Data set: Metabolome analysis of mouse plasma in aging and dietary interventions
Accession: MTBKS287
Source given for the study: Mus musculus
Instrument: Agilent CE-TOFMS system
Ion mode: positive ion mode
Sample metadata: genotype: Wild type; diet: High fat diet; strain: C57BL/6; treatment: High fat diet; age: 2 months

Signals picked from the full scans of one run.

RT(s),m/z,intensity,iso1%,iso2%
1059,68.020,3.8e3,-,-
1061,69.000,5.2e3,-,-
1061,66.870,3.5e3,-,-
1061,267.228,2.5e3,-,-
1061,67.446,2.4e3,-,-
1061,64.937,2.3e3,-,-
1061,67.328,2.6e3,-,-
1063,197.224,2.6e3,-,-
1063,68.072,3.0e3,-,-
1064,267.235,2.2e3,-,-
1065,135.024,3.2e3,-,-
1065,153.035,6.8e3,-,-
1065,68.017,3.8e3,-,-
1066,66.964,3.2e3,-,-
1066,87.080,2.6e3,-,-
1067,257.148,5.6e3,-,-
1067,274.163,5.0e3,-,-
1068,140.072,6.1e3,-,-
1068,116.996,5.3e3,-,-
1068,84.963,2.8e3,-,-
1069,66.587,4.5e3,-,-
1069,151.094,4.5e3,-,-
1070,66.517,5.2e3,-,-
1070,68.022,4.3e3,-,-
1070,67.517,2.2e3,-,-
1071,107.073,3.5e3,-,-
1071,147.046,5.3e3,-,-
1074,183.211,2.7e3,-,-
1074,87.077,2.3e3,-,-
1075,67.021,3.3e3,-,-
1077,129.029,8.2e3,-,-
1077,67.574,2.3e3,-,-
1077,66.738,4.0e3,-,-
1078,69.000,4.8e3,-,-
1079,116.991,5.1e3,-,-
1079,66.700,4.3e3,-,-
1079,297.239,2.8e3,-,-
1079,135.028,3.4e3,-,-
1079,84.962,2.5e3,-,-
1080,97.202,2.4e3,-,-
1081,93.050,4.0e3,-,-
1081,297.246,2.3e3,-,-
1083,67.162,3.4e3,-,-
1083,223.103,2.3e3,-,-
1083,197.229,2.2e3,-,-
1084,116.986,4.4e3,-,-
1084,68.023,4.0e3,-,-
1084,84.077,2.2e3,-,-
1086,288.263,5.6e3,-,-
1086,107.073,3.7e3,-,-
1087,66.230,7.9e3,-,-
1087,251.073,2.7e3,-,-
1087,267.229,2.4e3,-,-
1088,68.997,5.5e3,-,-
1088,66.879,3.3e3,-,-
1089,165.015,2.8e3,-,-
1089,66.019,8.6e3,-,-
1089,425.220,6.6e3,24,-
1089,116.996,5.1e3,-,-
1089,135.028,3.6e3,-,-
1089,487.359,3.2e3,-,-
1089,201.112,2.4e3,-,-
1091,161.059,3.2e3,-,-
1091,67.432,2.4e3,-,-
1091,297.245,2.4e3,-,-
1092,134.045,6.6e3,-,-
1093,68.072,2.6e3,-,-
1093,66.484,5.2e3,-,-
1095,65.940,9.1e3,-,-
1095,66.681,4.1e3,-,-
1095,297.239,2.6e3,-,-
1095,65.963,9.0e3,-,-
1095,153.031,7.0e3,-,-
1095,165.063,7.0e3,-,-
1096,116.991,5.9e3,-,-
1096,162.991,5.0e3,-,-
1097,129.029,8.3e3,-,-
1097,147.046,5.3e3,-,-
1099,68.017,4.5e3,-,-
1099,66.794,3.7e3,-,-
1099,67.016,3.1e3,-,-
1100,165.059,6.5e3,-,-
1101,297.246,2.4e3,-,-
1102,427.093,4.1e3,-,-
1103,93.050,4.1e3,-,-
1103,66.851,3.5e3,-,-
1103,129.033,8.2e3,-,-
1103,147.041,5.4e3,-,-
1103,457.353,3.3e3,-,-
1104,66.343,6.4e3,-,-
1104,147.046,5.2e3,-,-
1105,66.230,8.4e3,-,-
1105,97.171,5.2e3,-,-
1105,67.021,3.2e3,-,-
1105,122.059,2.3e3,-,-
1105,116.986,4.0e3,-,-
1106,66.955,3.2e3,-,-
1107,153.031,6.8e3,-,-
1107,66.474,5.6e3,-,-
1107,369.302,4.8e3,-,-
